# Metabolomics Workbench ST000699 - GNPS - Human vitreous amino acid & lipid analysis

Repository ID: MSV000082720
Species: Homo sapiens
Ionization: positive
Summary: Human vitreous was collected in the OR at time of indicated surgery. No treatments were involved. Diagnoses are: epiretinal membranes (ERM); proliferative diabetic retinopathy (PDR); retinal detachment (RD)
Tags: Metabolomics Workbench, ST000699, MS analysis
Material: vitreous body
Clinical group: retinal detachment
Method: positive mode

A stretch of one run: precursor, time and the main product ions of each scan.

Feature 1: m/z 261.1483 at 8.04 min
220.026(12.43)
201.090(15.69)
201.030(4.28)
200.024(5.69)
180.969(5.41)
178.022(10.73)
177.016(4.01)
177.005(7.13)
160.034(22.26)
160.000(31.57)
158.995(35.28)
141.006(18.70)
140.002(21.41)
135.005(3.51)
117.988(4.37)
116.985(10.15)
99.979(30.83)
98.976(100.00)

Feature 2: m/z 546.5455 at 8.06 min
546.546(100.00)
529.507(1.58)
529.404(2.24)
529.362(4.87)
427.302(4.37)
413.276(1.40)
399.269(1.37)
385.321(22.23)
385.263(2.58)
384.320(9.42)
383.318(4.48)
371.239(2.64)
357.290(29.35)
356.288(20.51)
355.285(12.88)
347.317(7.03)
333.297(5.33)
329.259(4.57)
156.145(3.22)
155.148(1.50)
151.096(45.31)
133.086(2.90)
128.118(1.55)
89.061(5.99)

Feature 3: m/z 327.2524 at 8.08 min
327.254(100.00)
310.234(5.31)
297.009(1.54)
291.064(1.14)
267.987(1.10)
266.986(14.67)
251.046(6.45)
233.046(1.87)
229.110(1.35)
228.096(6.07)
224.985(5.52)
224.961(1.00)
215.033(2.45)
215.027(5.40)
215.020(1.80)
174.985(1.48)
153.069(3.38)
152.061(5.71)
146.912(2.37)
137.035(2.61)
137.024(1.24)
128.957(1.01)
127.111(17.92)
98.984(4.55)
88.113(1.20)
67.058(2.47)
59.072(1.72)
57.074(12.85)

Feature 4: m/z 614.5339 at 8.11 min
614.531(100.00)
597.573(3.59)
597.454(7.17)
597.384(8.29)
597.214(3.59)
579.533(6.40)
579.510(3.75)
579.369(6.62)
563.336(16.97)
549.341(7.73)
509.445(4.14)
453.403(14.05)
425.364(5.86)
415.251(6.35)
413.261(3.73)
383.315(3.59)
355.287(6.92)
341.280(3.39)
327.268(4.97)
327.247(6.14)
309.074(4.51)
309.040(4.03)
295.031(5.67)
281.016(15.37)
252.972(2.92)
238.972(4.53)
100.111(3.58)
88.113(28.39)

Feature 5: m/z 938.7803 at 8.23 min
938.781(22.02)
548.501(56.49)
531.475(6.39)
475.415(36.25)
419.351(18.59)
408.308(4.46)
391.284(100.00)
279.159(7.31)
261.148(3.75)
167.034(4.18)
149.023(10.90)

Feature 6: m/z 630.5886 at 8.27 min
613.449(16.97)
595.518(3.72)
570.343(6.36)
497.378(4.25)
469.418(28.05)
469.347(6.60)
468.413(34.20)
441.399(8.00)
441.384(14.80)
441.317(3.20)
440.381(17.57)
439.372(13.96)
413.367(7.74)
413.350(34.05)
412.353(41.75)
411.343(20.07)
385.323(28.77)
384.318(26.49)
383.317(14.53)
325.277(4.12)
184.182(5.68)
183.173(3.09)
133.084(3.95)
117.093(6.59)
100.113(100.00)
88.115(4.64)
83.087(6.25)

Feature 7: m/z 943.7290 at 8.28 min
943.732(48.71)
553.458(31.79)
413.266(100.00)

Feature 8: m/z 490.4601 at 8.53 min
490.461(29.01)
473.436(7.54)
473.362(3.06)
455.340(4.40)
449.438(4.37)
417.369(42.46)
391.295(3.89)
385.316(4.59)
384.299(3.30)
371.245(23.99)
361.309(42.52)
357.294(4.60)
355.281(3.53)
329.260(100.00)
329.195(5.94)
328.256(68.15)
327.251(41.65)
301.227(6.82)
300.228(5.03)
267.267(3.67)
128.114(3.60)
127.112(11.61)
100.113(31.85)
95.049(3.56)
57.073(7.07)

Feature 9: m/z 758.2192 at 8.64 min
758.222(100.00)
755.779(0.61)
741.194(0.59)
503.108(12.28)
475.005(0.54)
429.089(8.67)
415.037(5.19)
359.029(1.09)
355.070(5.33)
341.018(6.57)
326.966(1.05)
299.061(2.78)
295.103(0.94)
281.051(13.12)
266.999(0.59)
221.084(3.08)
207.032(0.82)
149.045(0.72)
147.065(1.07)

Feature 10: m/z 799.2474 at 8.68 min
799.247(100.00)
796.690(0.83)
738.866(1.61)
737.461(1.07)
655.715(1.01)
644.728(1.00)
634.790(2.48)
392.287(5.16)
391.284(20.83)
279.162(2.47)
261.147(0.64)
167.036(1.02)
149.024(4.93)
113.135(1.36)
59.063(10.82)

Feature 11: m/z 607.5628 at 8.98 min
607.567(100.00)
551.328(2.25)
549.413(1.68)
547.355(2.24)
547.209(2.24)
527.444(2.47)
527.426(1.65)
521.386(1.64)
520.542(3.28)
510.409(1.62)
495.259(6.39)
489.249(7.15)
413.254(4.62)
383.135(1.87)
377.125(0.93)
280.114(1.20)
267.269(1.17)
217.104(26.44)
217.025(1.41)
111.125(1.01)
97.102(0.94)
71.088(0.81)
59.063(3.03)

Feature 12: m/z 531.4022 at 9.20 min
531.406(100.00)
514.373(2.38)
513.194(2.38)
471.260(6.61)
449.363(4.01)
427.047(3.47)
384.327(3.30)
370.304(5.46)
370.264(15.56)
370.225(3.03)
369.295(3.63)
369.258(3.03)
369.226(2.83)
356.283(14.27)
355.286(8.51)
345.212(4.88)
342.264(4.47)
342.239(6.99)
341.269(5.43)
341.244(2.33)
328.261(7.42)
327.252(10.64)
296.983(3.26)
291.195(2.69)
273.188(2.43)
127.109(2.49)
105.001(3.66)
88.113(4.63)

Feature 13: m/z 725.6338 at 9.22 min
725.634(100.00)
723.124(0.89)
708.737(0.89)
708.494(1.99)
708.465(3.55)
708.440(0.89)
707.681(1.77)
690.700(1.31)
690.669(1.75)
665.648(14.60)
665.567(0.86)
665.533(1.29)
665.507(1.29)
665.482(3.44)
665.352(6.01)
645.488(2.11)
643.624(0.84)
628.498(3.76)
621.296(1.66)
517.200(1.51)
413.267(15.73)
335.243(1.52)
335.213(0.91)
335.179(1.83)
335.127(22.85)
335.041(1.22)
88.113(1.41)
59.063(11.19)

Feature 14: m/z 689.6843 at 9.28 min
689.681(100.00)
683.643(3.89)
640.626(11.29)
360.361(2.12)

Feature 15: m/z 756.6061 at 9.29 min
756.606(100.00)
714.598(2.90)
696.585(36.47)
636.534(1.20)
416.309(1.30)
397.292(1.96)
355.251(5.98)
337.242(19.37)

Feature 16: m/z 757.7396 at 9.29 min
757.738(54.88)
715.594(8.09)
697.588(100.00)
696.593(9.54)
398.301(3.17)
397.290(5.85)
356.257(9.38)
355.256(8.50)
338.244(21.28)
337.241(26.79)
100.113(18.82)

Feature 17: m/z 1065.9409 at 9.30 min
1065.940(20.21)
675.666(26.29)
658.639(3.92)
640.628(66.02)
408.311(3.47)
391.285(100.00)
360.353(4.01)
279.159(6.85)
261.149(3.35)
167.034(3.63)
149.023(9.87)

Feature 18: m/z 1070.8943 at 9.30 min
1070.896(83.11)
680.622(100.00)
413.267(97.41)

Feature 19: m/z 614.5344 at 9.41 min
614.533(100.00)
597.571(1.91)
597.456(3.43)
597.389(13.35)
579.535(45.83)
579.371(11.46)
563.345(16.48)
551.304(2.20)
549.336(1.83)
549.323(1.83)
489.069(1.73)
453.393(6.31)
453.357(1.99)
355.287(3.53)
341.302(7.64)
327.253(2.82)
313.273(4.97)
309.045(1.78)
299.027(2.43)
297.010(2.69)
281.018(7.59)
266.999(1.79)
252.981(1.74)
102.127(2.05)
88.113(53.66)

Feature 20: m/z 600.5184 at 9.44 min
600.513(73.49)
439.374(100.00)
411.348(84.72)
383.316(54.44)
355.286(9.95)
327.253(25.93)
127.111(7.44)
102.128(23.44)
95.086(7.72)

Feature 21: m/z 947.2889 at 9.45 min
947.296(100.00)
59.062(6.14)

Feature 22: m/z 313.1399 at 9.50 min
296.179(7.55)
289.954(5.98)
271.942(13.02)
269.041(10.08)
253.139(5.58)
252.996(7.45)
239.068(5.43)
226.988(34.16)
205.087(23.88)
149.024(100.00)
91.056(64.89)
65.042(3.54)

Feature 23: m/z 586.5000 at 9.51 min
586.500(100.00)
569.426(5.00)
551.502(10.75)
425.353(7.87)
413.274(6.40)
397.306(4.85)
355.280(2.16)
327.256(4.31)
133.086(3.85)
102.131(2.02)
88.114(60.16)
59.063(2.97)

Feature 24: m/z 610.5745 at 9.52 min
610.574(67.87)
593.647(7.04)
593.591(10.57)
593.558(7.04)
575.486(3.47)
490.247(9.60)
415.031(4.91)
355.076(66.75)
337.341(13.27)
337.314(100.00)
309.277(69.04)
281.047(19.38)
221.084(20.06)
59.061(3.33)

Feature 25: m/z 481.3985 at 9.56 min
481.396(100.00)
421.027(26.20)
420.996(11.22)
420.973(53.61)
419.274(7.46)
413.265(66.70)
400.910(3.65)
376.974(7.08)
359.917(6.92)
338.959(20.14)
316.913(3.24)
300.996(21.08)
298.083(6.29)
275.008(16.13)
257.000(20.46)
224.065(16.37)
128.953(8.28)
90.116(9.81)
89.115(44.17)
88.113(77.88)

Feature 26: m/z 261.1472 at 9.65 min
220.094(6.21)
220.053(3.45)
201.163(3.96)
201.103(4.95)
201.073(16.49)
201.033(11.38)
200.974(3.30)
200.026(3.95)
180.977(5.16)
178.010(3.73)
177.008(5.57)
160.035(12.95)
160.000(21.19)
159.970(3.53)
159.032(18.63)
158.996(30.22)
142.034(5.55)
141.005(20.86)
140.975(5.80)
140.004(34.28)
116.989(10.06)
113.063(3.71)
99.980(28.49)
98.976(100.00)
97.991(6.22)

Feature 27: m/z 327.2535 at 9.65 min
327.254(100.00)
310.190(1.71)
267.172(1.59)
267.030(1.19)
266.990(37.16)
266.878(1.19)
251.050(3.08)
250.999(1.54)
245.082(1.90)
227.082(1.46)
224.978(14.93)
215.024(3.68)
175.014(1.28)
174.993(1.61)
153.072(4.51)
152.064(6.19)
137.025(2.08)
127.111(12.23)
109.103(3.63)
98.983(1.29)
77.041(1.28)
57.073(8.16)

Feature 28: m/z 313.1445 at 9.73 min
313.148(26.20)
271.940(18.88)
269.033(3.24)
226.986(25.88)
205.085(33.91)
193.878(3.30)
187.028(8.10)
149.023(100.00)
121.029(4.34)
105.026(9.71)
98.977(7.07)
91.056(77.98)

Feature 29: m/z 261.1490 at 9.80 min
220.086(10.50)
220.055(8.75)
220.031(3.15)
201.076(3.01)
201.061(7.36)
201.026(22.08)
200.998(3.01)
178.004(6.61)
177.044(3.14)
177.007(11.61)
160.040(11.05)
160.001(24.77)
159.034(11.31)
159.029(4.91)
158.999(23.66)
158.015(7.12)
142.034(4.50)
141.037(7.01)
141.005(18.35)
140.002(22.19)
116.987(3.32)
99.978(21.70)
98.976(100.00)

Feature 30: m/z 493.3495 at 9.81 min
493.350(76.56)
364.178(4.64)
349.233(3.67)
327.251(6.81)
103.132(25.24)
102.128(100.00)

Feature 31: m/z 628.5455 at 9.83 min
628.550(100.00)
611.471(2.98)
568.156(3.59)
467.407(54.83)
443.886(2.54)
439.407(3.16)
439.375(33.13)
411.352(18.77)
411.335(6.41)
383.318(15.03)
355.284(22.69)
327.251(6.40)
285.192(4.45)
238.161(5.11)
127.109(2.21)
102.129(16.05)

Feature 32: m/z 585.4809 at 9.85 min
585.476(100.00)
524.999(4.32)
508.323(6.38)
507.073(2.12)
420.962(15.48)
413.267(3.83)
345.152(3.50)
195.152(11.41)
59.072(3.14)
59.063(17.63)

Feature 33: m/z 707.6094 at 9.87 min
707.605(100.00)
690.716(27.54)
648.556(4.71)
647.240(14.50)
549.422(2.17)
370.372(7.12)
319.261(3.30)
88.115(5.21)
59.064(12.79)

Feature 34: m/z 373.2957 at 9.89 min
356.109(72.06)
355.292(28.78)
354.890(23.02)
289.952(39.00)
271.956(52.88)
271.936(100.00)
270.979(15.09)
270.965(15.09)
98.977(6.08)
88.112(12.90)

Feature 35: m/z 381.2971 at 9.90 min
381.297(100.00)
339.970(4.85)
321.064(1.89)
320.944(8.48)
318.913(1.88)
302.890(2.75)
298.969(1.82)
294.985(3.61)
294.211(0.90)
280.096(7.04)
278.975(8.79)
262.990(4.27)
260.954(15.01)
260.895(3.40)
259.002(1.69)
233.003(1.61)
214.986(2.31)
214.949(6.43)
172.942(9.45)
104.991(1.08)
103.132(6.77)
102.127(8.69)
88.109(6.75)

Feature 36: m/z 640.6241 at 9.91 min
623.548(31.42)
605.636(7.74)
605.567(7.74)
605.556(19.35)
563.570(11.20)
536.215(3.64)
535.527(33.98)
521.523(50.31)
395.390(21.90)
381.373(39.94)
367.355(100.00)
353.342(73.95)
341.309(26.16)
339.335(19.32)
339.319(8.70)
250.179(14.93)
183.205(4.26)

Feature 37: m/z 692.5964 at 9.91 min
692.601(100.00)
675.703(10.64)
675.571(36.82)
657.357(13.44)
632.277(3.71)
613.251(6.09)
579.475(10.64)
455.345(8.74)
414.266(10.00)
342.961(1.82)
245.241(3.08)
227.145(2.22)
219.141(8.97)
191.183(3.40)
177.162(3.92)
177.087(1.31)
163.145(1.26)
161.099(1.25)
151.081(3.02)
149.130(1.80)

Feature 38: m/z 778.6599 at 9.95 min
778.656(74.80)
761.630(19.53)
743.620(100.00)
731.581(4.64)
725.603(5.39)
713.570(3.34)
507.331(4.17)
491.341(16.67)
489.327(4.69)
479.305(4.32)
473.329(15.56)
461.296(3.87)
253.040(3.67)
237.045(7.44)
221.048(10.98)
209.014(3.19)

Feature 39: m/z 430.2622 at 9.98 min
413.306(5.34)
389.109(6.90)
384.334(6.86)
370.946(6.74)
370.005(3.37)
369.988(5.05)
369.936(4.21)
351.860(6.57)
340.885(4.85)
340.844(6.46)
333.297(21.17)
311.144(4.63)
309.903(4.62)
102.130(9.95)
88.113(100.00)

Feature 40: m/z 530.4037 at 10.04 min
513.413(3.97)
513.366(5.96)
513.331(3.97)
495.446(5.37)
495.294(8.29)
489.247(17.45)
413.270(5.35)
402.958(4.40)
383.342(3.86)
383.308(8.15)
369.299(48.88)
369.263(81.30)
369.227(12.21)
355.283(100.00)
341.266(42.10)
341.230(31.99)
327.255(44.42)
225.004(3.94)
201.167(4.66)
155.143(4.37)
141.093(5.21)
127.113(7.66)
113.098(3.96)
102.128(4.43)
95.086(4.28)
88.113(20.36)
59.063(11.11)
57.073(6.29)

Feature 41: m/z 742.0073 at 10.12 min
742.005(100.00)
724.723(1.19)
706.671(3.54)
681.867(0.69)
681.786(0.69)
681.645(1.16)
681.623(3.01)
676.979(0.92)
659.924(16.17)
637.796(0.90)
595.834(0.65)
577.857(16.85)
577.816(2.56)
576.876(1.07)
576.836(2.13)
552.497(0.63)
524.466(2.23)
523.475(1.32)
515.806(0.60)
496.461(0.59)
496.445(1.38)
495.447(2.57)
468.425(0.58)
467.402(1.73)
440.392(0.56)
351.340(0.83)
350.348(0.83)

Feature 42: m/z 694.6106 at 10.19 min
694.614(34.38)
677.584(8.91)
579.533(100.00)
457.367(3.89)

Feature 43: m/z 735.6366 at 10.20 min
735.637(100.00)
733.294(0.78)
718.738(2.31)
718.707(3.59)
700.700(0.76)
700.408(1.27)
700.384(1.77)
675.285(0.75)
675.186(0.75)
673.552(0.75)
670.357(0.74)
628.263(4.44)
610.284(1.42)
610.262(3.08)
610.234(0.71)
609.258(0.71)
597.789(0.70)
400.053(0.77)
385.016(1.88)
375.040(0.74)
357.975(1.99)
356.967(1.81)
345.228(1.78)
344.982(1.25)
59.063(10.89)

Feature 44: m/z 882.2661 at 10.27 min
882.272(100.00)
822.387(1.87)
794.309(1.10)
613.896(3.55)
612.890(7.79)
611.881(6.07)
611.871(4.89)
610.878(9.61)
610.853(2.74)
609.928(0.64)
609.867(12.82)
581.833(3.88)
580.826(13.29)
579.823(10.51)
578.812(18.71)
577.810(17.18)
576.812(1.57)
523.471(0.60)

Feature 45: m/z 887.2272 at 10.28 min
887.220(93.12)
614.896(59.98)
613.923(8.83)
613.894(17.85)
612.888(9.69)
583.835(9.17)
582.839(100.00)
581.846(11.99)
581.826(32.19)

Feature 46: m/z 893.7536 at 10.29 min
893.756(60.99)
876.728(41.19)
876.684(10.66)
858.706(100.00)
846.667(56.59)
845.697(7.07)
833.620(3.12)
830.481(3.89)
828.723(11.93)
828.662(48.22)
828.630(7.39)
816.628(10.29)
594.399(5.05)
593.385(5.48)
592.378(4.38)
576.378(18.70)
575.381(6.48)
521.392(4.11)
324.097(8.11)
323.099(7.28)

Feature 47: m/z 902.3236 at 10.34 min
902.324(100.00)
614.894(2.07)
613.892(29.66)
612.885(2.12)
598.867(3.98)
597.863(55.42)
596.857(3.82)

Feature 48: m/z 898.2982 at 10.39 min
898.296(100.00)
895.378(0.53)
613.888(0.83)
612.884(3.68)
611.878(5.62)
610.871(8.26)
609.866(9.08)
608.865(0.65)
597.862(2.82)
596.856(7.26)
595.849(13.18)
594.842(16.59)
593.836(14.44)
592.829(1.77)

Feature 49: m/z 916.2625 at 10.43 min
614.893(6.38)
613.890(51.77)
612.884(94.72)
611.877(100.00)
610.872(15.87)

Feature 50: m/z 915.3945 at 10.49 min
614.894(4.40)
613.891(30.81)
612.885(71.22)
611.879(100.00)
610.872(98.47)
609.866(13.44)

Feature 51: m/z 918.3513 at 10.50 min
918.349(91.11)
915.398(4.55)
615.898(3.61)
614.899(32.10)
613.891(100.00)
612.887(33.01)
611.896(6.08)
